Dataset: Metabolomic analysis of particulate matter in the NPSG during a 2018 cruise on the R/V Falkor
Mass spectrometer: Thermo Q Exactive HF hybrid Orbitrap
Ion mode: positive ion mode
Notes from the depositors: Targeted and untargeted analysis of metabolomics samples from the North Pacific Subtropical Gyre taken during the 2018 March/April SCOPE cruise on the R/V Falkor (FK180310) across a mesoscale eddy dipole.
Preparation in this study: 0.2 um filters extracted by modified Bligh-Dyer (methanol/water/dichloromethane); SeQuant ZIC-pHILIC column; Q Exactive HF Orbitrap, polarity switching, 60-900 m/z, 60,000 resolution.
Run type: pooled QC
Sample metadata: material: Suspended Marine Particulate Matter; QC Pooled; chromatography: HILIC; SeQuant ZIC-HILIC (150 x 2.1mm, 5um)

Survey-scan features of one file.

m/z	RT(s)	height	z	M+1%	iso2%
502.831	1204	5.1e4	-	-	-
482.843	1205	2.2e5	1	39	-
418.847	1205	1.5e5	-	-	-
336.898	1205	9.7e4	-	-	-
588.807	1205	8.5e4	-	-	-
648.813	1205	5.3e4	-	-	-
542.850	1205	4.5e4	-	-	-
269.136	1206	9.9e4	-	-	-
288.180	1207	5.6e4	-	-	-
253.917	1208	2.0e5	-	-	-
348.878	1208	1.0e5	-	-	-
283.116	1208	8.6e4	-	-	-
608.795	1208	7.9e4	-	-	-
484.841	1208	7.8e4	-	-	-
293.136	1208	7.7e4	-	-	-
500.861	1208	7.5e4	-	-	-
94.546	1209	3.0e5	-	-	-
294.952	1209	1.8e5	-	-	-
294.874	1209	1.2e5	-	-	-
186.912	1209	1.2e5	-	-	-
95.025	1209	9.3e4	-	-	-
522.837	1209	9.2e4	-	-	-
211.094	1209	1.0e5	-	-	-
327.141	1209	1.0e5	-	-	-
376.860	1209	9.8e4	-	-	-
341.158	1209	8.5e4	-	-	-
335.979	1209	8.1e4	-	-	-
113.071	1209	7.7e4	-	-	-
664.350	1209	6.6e4	-	-	-
234.077	1210	1.1e5	-	-	-
325.162	1210	6.7e4	-	-	-
64.987	1211	1.0e5	-	-	-
61.975	1211	5.5e4	-	-	-
163.978	1212	9.1e4	-	-	-
110.060	1212	8.9e4	-	-	-
123.117	1212	8.8e4	-	-	-
444.855	1213	1.9e5	-	-	-
654.779	1213	1.4e5	-	-	-
187.978	1213	1.1e5	-	-	-
386.875	1213	1.1e5	-	-	-
438.834	1213	6.9e4	-	-	-
102.975	1213	6.8e4	-	-	-
400.870	1215	3.8e5	-	-	-
88.076	1215	2.8e5	-	-	-
352.876	1215	2.2e5	-	-	-
548.815	1215	1.7e5	-	-	-
295.152	1215	1.1e5	-	-	-
550.812	1215	1.0e5	-	-	-
311.147	1215	9.1e4	-	-	-
448.864	1215	7.7e4	-	-	-
152.949	1215	7.6e4	-	-	-
242.914	1216	2.8e5	-	-	-
111.040	1216	2.5e5	-	-	-
425.853	1216	2.4e5	-	-	-
571.811	1216	2.3e5	-	-	-
229.950	1216	1.3e5	-	-	-
123.010	1216	9.9e4	-	-	-
94.546	1217	3.3e5	-	-	-
334.865	1217	3.0e5	-	-	-
266.929	1217	2.9e5	-	-	-
60.056	1217	1.5e5	-	-	-
188.948	1217	9.9e4	-	-	-
403.872	1217	9.2e4	-	-	-
616.796	1217	6.9e4	-	-	-
644.338	1218	1.2e5	-	-	-
761.790	1218	7.6e4	-	-	-
398.841	1218	1.9e5	-	-	-
526.834	1218	1.5e5	-	-	-
128.845	1218	1.4e5	-	-	-
84.964	1220	1.1e5	-	-	-
129.332	1221	3.0e5	-	-	-
506.836	1221	1.3e5	-	-	-
706.842	1221	1.2e5	-	-	-
90.092	1221	1.0e5	-	-	-
73.077	1221	8.4e4	-	-	-
129.031	1222	2.7e5	-	-	-
455.846	1222	1.2e5	-	-	-
145.985	1222	9.2e4	-	-	-
514.834	1222	8.7e4	-	-	-
678.816	1222	8.0e4	-	-	-
442.863	1223	3.4e5	-	-	-
440.829	1223	3.1e5	-	-	-
438.865	1223	2.5e5	-	-	-
360.896	1223	1.2e5	-	-	-
94.547	1224	2.1e5	-	-	-
591.358	1224	1.1e5	-	-	-
235.849	1224	7.9e4	-	-	-
254.932	1225	3.8e5	-	-	-
613.339	1225	1.5e5	-	-	-
866.760	1225	1.4e5	-	-	-
815.745	1225	1.1e5	-	-	-
276.941	1225	7.7e4	-	-	-
593.327	1225	7.0e4	-	-	-
637.783	1226	2.3e5	-	-	-
743.748	1226	1.6e5	-	-	-
315.907	1226	1.3e5	-	-	-
183.102	1226	1.3e5	-	-	-
848.717	1226	1.2e5	-	-	-
773.754	1226	8.0e4	-	-	-
647.779	1226	1.9e5	-	-	-
60.065	1226	1.2e5	-	-	-
123.117	1226	8.8e4	-	-	-
165.012	1226	8.7e4	-	-	-
532.814	1227	3.1e5	-	-	-
638.779	1227	2.3e5	-	-	-
165.071	1227	1.5e5	-	-	-
329.157	1227	1.3e5	-	-	-
73.066	1227	1.3e5	-	-	-
128.876	1227	1.1e5	-	-	-
546.794	1228	3.7e5	-	-	-
697.321	1228	2.0e5	-	-	-
454.843	1228	1.9e5	-	-	-
659.779	1228	1.7e5	-	-	-
866.720	1228	1.1e5	-	-	-
251.126	1228	8.5e4	-	-	-
444.906	1229	1.0e5	-	-	-
666.817	1229	9.0e4	-	-	-
135.102	1230	2.5e5	-	-	-
497.855	1230	1.8e5	-	-	-
863.815	1230	1.7e5	-	-	-
610.803	1230	1.6e5	-	-	-
237.110	1230	1.4e5	-	-	-
282.279	1230	1.1e5	-	-	-
420.882	1231	1.3e5	-	-	-
673.805	1231	1.2e5	-	-	-
435.855	1231	1.1e5	-	-	-
186.957	1232	2.0e5	-	-	-
697.822	1232	1.1e5	-	-	-
73.533	1233	1.6e5	-	-	-
609.833	1233	1.4e5	-	-	-
152.949	1233	1.1e5	-	-	-
95.024	1233	7.4e4	-	-	-
202.917	1233	9.9e4	-	-	-
239.126	1233	8.6e4	-	-	-
865.285	1234	1.4e5	-	-	-
64.987	1234	1.2e5	-	-	-
80.954	1234	7.1e4	-	-	-
740.783	1235	2.2e5	-	-	-
295.152	1235	1.3e5	-	-	-
598.843	1235	1.1e5	-	-	-
832.815	1236	1.6e5	-	-	-
644.840	1236	1.2e5	-	-	-
436.842	1237	2.2e5	-	-	-
227.425	1237	1.8e5	-	-	-
866.760	1237	1.6e5	-	-	-
113.071	1238	9.8e4	-	-	-
374.892	1239	1.9e5	-	-	-
413.861	1239	1.4e5	-	-	-
65.020	1240	3.3e5	-	-	-
895.785	1240	2.1e5	-	-	-
892.781	1240	1.6e5	-	-	-
692.750	1240	1.2e5	-	-	-
202.180	1240	1.2e5	-	-	-
532.870	1240	9.9e4	-	-	-
531.817	1241	3.8e5	-	-	-
652.761	1241	3.1e5	-	-	-
97.077	1241	2.9e5	-	-	-
94.546	1241	2.9e5	-	-	-
252.890	1241	2.9e5	-	-	-
224.913	1241	2.8e5	-	-	-
111.092	1241	2.8e5	-	-	-
586.785	1241	2.4e5	-	-	-
544.829	1241	2.3e5	-	-	-
426.851	1241	2.1e5	-	-	-
820.291	1241	1.5e5	-	-	-
267.121	1241	1.3e5	-	-	-
145.931	1241	1.2e5	-	-	-
109.065	1241	1.1e5	-	-	-
783.777	1241	1.1e5	-	-	-
125.071	1241	1.1e5	-	-	-
95.061	1241	1.1e5	-	-	-
268.902	1241	3.3e5	-	-	-
128.847	1241	1.6e5	-	-	-
294.913	1241	1.1e5	-	-	-
726.790	1241	1.0e5	-	-	-
291.888	1242	1.7e5	-	-	-
711.758	1242	1.3e5	-	-	-
878.785	1242	1.2e5	-	-	-
292.883	1243	2.1e5	-	-	-
714.768	1243	2.1e5	-	-	-
129.332	1244	3.1e5	-	-	-
872.771	1244	2.0e5	-	-	-
841.772	1244	1.6e5	-	-	-
537.875	1244	1.5e5	-	-	-
677.312	1244	1.3e5	-	-	-
152.949	1244	1.0e5	-	-	-
740.818	1245	1.4e5	-	-	-
160.902	1245	1.2e5	-	-	-
644.841	1246	1.5e5	-	-	-
846.747	1246	1.0e5	-	-	-
609.834	1247	2.1e5	-	-	-
662.816	1249	2.3e5	-	-	-
630.784	1249	2.3e5	-	-	-
102.128	1249	1.5e5	-	-	-
181.170	1249	9.6e4	-	-	-
861.780	1249	3.9e5	-	-	-
611.804	1249	2.2e5	-	-	-
129.061	1249	2.0e5	-	-	-
631.816	1249	1.8e5	-	-	-
758.728	1249	1.2e5	-	-	-
139.095	1249	1.2e5	-	-	-
235.849	1249	1.0e5	-	-	-
651.825	1250	3.2e5	-	-	-
477.841	1250	2.9e5	-	-	-
736.747	1250	1.9e5	-	-	-
444.855	1250	1.4e5	-	-	-
683.328	1250	1.3e5	-	-	-
629.843	1251	2.2e5	-	-	-
315.937	1251	1.7e5	-	-	-
332.869	1251	1.4e5	-	-	-
524.821	1252	3.7e5	-	-	-
692.785	1252	3.0e5	-	-	-
358.854	1252	2.0e5	-	-	-
767.308	1252	1.8e5	-	-	-
677.312	1252	1.5e5	-	-	-
505.840	1252	1.1e5	-	-	-
228.910	1253	3.0e5	-	-	-
608.777	1253	2.0e5	-	-	-
571.348	1253	1.4e5	-	-	-
883.761	1253	1.4e5	-	-	-
721.776	1253	1.3e5	-	-	-
670.804	1254	3.6e5	-	-	-
794.804	1254	3.0e5	-	-	-
677.777	1254	1.5e5	-	-	-
73.077	1254	1.2e5	-	-	-
620.825	1255	1.9e5	-	-	-
242.915	1255	1.8e5	-	-	-
845.767	1255	1.5e5	-	-	-
877.748	1255	1.4e5	-	-	-
333.902	1255	1.4e5	-	-	-
80.954	1255	1.3e5	-	-	-
171.113	1255	1.2e5	-	-	-
311.147	1255	1.0e5	-	-	-
330.877	1256	2.1e5	-	-	-
360.923	1256	1.9e5	-	-	-
684.797	1256	1.7e5	-	-	-
798.749	1256	1.5e5	-	-	-
582.338	1256	1.4e5	-	-	-
642.806	1256	1.2e5	-	-	-
779.770	1256	1.2e5	-	-	-
693.817	1257	3.6e5	-	-	-
746.799	1257	3.0e5	-	-	-
754.785	1257	2.9e5	-	-	-
458.875	1257	2.4e5	-	-	-
610.804	1257	1.9e5	-	-	-
611.805	1257	1.7e5	-	-	-
717.770	1257	1.3e5	-	-	-
865.786	1257	1.3e5	-	-	-
715.798	1257	2.9e5	-	-	-
674.750	1257	2.6e5	-	-	-
248.931	1257	1.9e5	-	-	-
866.722	1257	1.7e5	-	-	-
186.918	1257	1.6e5	-	-	-
878.787	1257	1.6e5	-	-	-
841.770	1257	1.5e5	-	-	-
726.790	1257	1.4e5	-	-	-
593.330	1257	1.0e5	-	-	-
881.789	1258	1.7e5	-	-	-
776.765	1258	1.4e5	-	-	-
251.896	1258	1.4e5	-	-	-
360.897	1258	1.4e5	-	-	-
359.895	1258	9.6e4	-	-	-
536.842	1258	9.4e4	-	-	-
748.833	1259	2.0e5	-	-	-
799.779	1259	1.8e5	-	-	-
638.777	1259	1.4e5	-	-	-
872.771	1259	1.3e5	-	-	-
608.802	1260	2.8e5	-	-	-
671.835	1260	2.6e5	-	-	-
664.850	1260	2.3e5	-	-	-
112.087	1260	1.6e5	-	-	-
765.742	1260	1.2e5	-	-	-
682.826	1261	3.5e5	-	-	-
797.808	1261	2.8e5	-	-	-
839.799	1261	2.6e5	-	-	-
598.843	1261	1.8e5	-	-	-
294.952	1261	1.5e5	-	-	-
145.931	1261	1.1e5	-	-	-
253.105	1262	2.6e5	-	-	-
678.816	1262	1.9e5	-	-	-
805.759	1262	1.7e5	-	-	-
731.762	1262	1.4e5	-	-	-
118.065	1262	1.3e5	-	-	-
124.076	1262	1.3e5	-	-	-
111.081	1262	1.3e5	-	-	-
60.056	1262	1.0e5	-	-	-
834.286	1263	2.2e5	-	-	-
792.793	1263	1.2e5	-	-	-
647.781	1264	1.9e5	-	-	-
591.859	1264	1.5e5	-	-	-
209.942	1264	1.1e5	-	-	-
102.128	1264	8.3e4	-	-	-
129.062	1265	2.3e5	-	-	-
227.425	1265	2.2e5	-	-	-
602.850	1265	1.2e5	-	-	-
874.806	1265	2.4e5	-	-	-
782.738	1265	2.1e5	-	-	-
757.789	1265	1.9e5	-	-	-
704.807	1266	2.7e5	-	-	-
666.321	1266	2.7e5	-	-	-
444.856	1266	2.3e5	-	-	-
620.798	1266	1.5e5	-	-	-
688.304	1266	1.1e5	-	-	-
810.772	1267	2.0e5	-	-	-
783.778	1267	1.9e5	-	-	-
572.852	1268	3.9e5	-	-	-
413.861	1268	1.7e5	-	-	-
622.859	1268	1.5e5	-	-	-
631.816	1268	1.3e5	-	-	-
96.958	1268	1.2e5	-	-	-
554.816	1269	2.6e5	-	-	-
128.877	1269	1.6e5	-	-	-
237.110	1269	1.6e5	-	-	-
827.741	1269	1.4e5	-	-	-
578.834	1269	1.3e5	-	-	-
254.914	1269	1.1e5	-	-	-
129.031	1270	1.9e5	-	-	-
386.888	1270	1.7e5	-	-	-
604.321	1270	1.6e5	-	-	-
780.837	1271	2.7e5	-	-	-
844.307	1271	1.9e5	-	-	-
532.835	1271	1.7e5	-	-	-
444.906	1271	1.6e5	-	-	-
635.322	1271	1.6e5	-	-	-
866.760	1272	3.7e5	-	-	-
721.778	1272	2.6e5	-	-	-
708.313	1272	2.6e5	-	-	-
814.276	1272	2.1e5	-	-	-
506.875	1272	2.1e5	-	-	-
458.876	1272	1.6e5	-	-	-
292.875	1272	1.5e5	-	-	-
61.049	1272	1.4e5	-	-	-
276.941	1272	9.9e4	-	-	-
640.835	1273	3.7e5	-	-	-
895.785	1273	2.2e5	-	-	-
531.835	1273	2.0e5	-	-	-
838.768	1273	1.7e5	-	-	-
613.840	1273	1.4e5	-	-	-
102.128	1273	9.1e4	-	-	-
128.845	1274	2.0e5	-	-	-
124.004	1274	2.0e5	-	-	-
876.278	1274	1.9e5	-	-	-
802.317	1274	1.6e5	-	-	-
799.779	1274	1.3e5	-	-	-
870.703	1275	2.7e5	-	-	-
549.368	1275	1.3e5	-	-	-
874.305	1276	3.8e5	-	-	-
531.816	1276	2.3e5	-	-	-
102.975	1276	2.1e5	-	-	-
127.969	1276	9.4e4	-	-	-
499.829	1277	3.6e5	-	-	-
863.816	1277	2.9e5	-	-	-
731.762	1277	2.2e5	-	-	-
572.823	1277	2.1e5	-	-	-
857.738	1277	1.5e5	-	-	-
815.748	1278	3.9e5	-	-	-
602.349	1278	3.2e5	-	-	-
697.322	1278	3.1e5	2	72	-
659.779	1278	3.0e5	-	-	-
781.804	1278	2.5e5	-	-	-
624.329	1278	2.2e5	-	-	-
846.749	1278	2.1e5	-	-	-
426.869	1279	4.0e5	-	-	-
488.870	1279	3.8e5	-	-	-
622.359	1279	3.2e5	-	-	-
359.922	1279	3.0e5	-	-	-
792.295	1279	2.0e5	-	-	-
65.014	1279	1.6e5	-	-	-
526.835	1280	3.9e5	-	-	-
678.777	1280	3.8e5	-	-	-
757.789	1280	1.9e5	-	-	-
266.930	1280	1.6e5	-	-	-
315.937	1280	1.4e5	-	-	-
292.883	1280	1.4e5	-	-	-
122.547	1280	2.4e5	-	-	-
602.849	1280	1.8e5	-	-	-
761.295	1280	1.5e5	-	-	-
741.285	1280	1.4e5	-	-	-
856.268	1280	1.3e5	-	-	-
739.313	1281	3.4e5	-	-	-
865.286	1281	3.3e5	2	76	-
802.819	1281	3.0e5	-	-	-
837.730	1281	2.9e5	-	-	-
591.358	1281	2.5e5	2	67	-
761.796	1281	2.4e5	-	-	-
719.304	1281	2.0e5	-	-	-
609.835	1281	2.0e5	-	-	-
750.803	1281	2.0e5	-	-	-
128.846	1281	1.9e5	-	-	-
740.818	1281	1.8e5	-	-	-
660.780	1281	1.6e5	-	-	-
824.766	1282	3.5e5	-	-	-
797.809	1282	2.6e5	-	-	-
877.748	1282	2.3e5	-	-	-
841.772	1282	2.1e5	-	-	-
783.778	1282	1.9e5	-	-	-
767.309	1282	1.6e5	-	-	-
851.292	1282	1.5e5	-	-	-
874.806	1283	2.7e5	-	-	-
227.421	1283	2.5e5	-	-	-
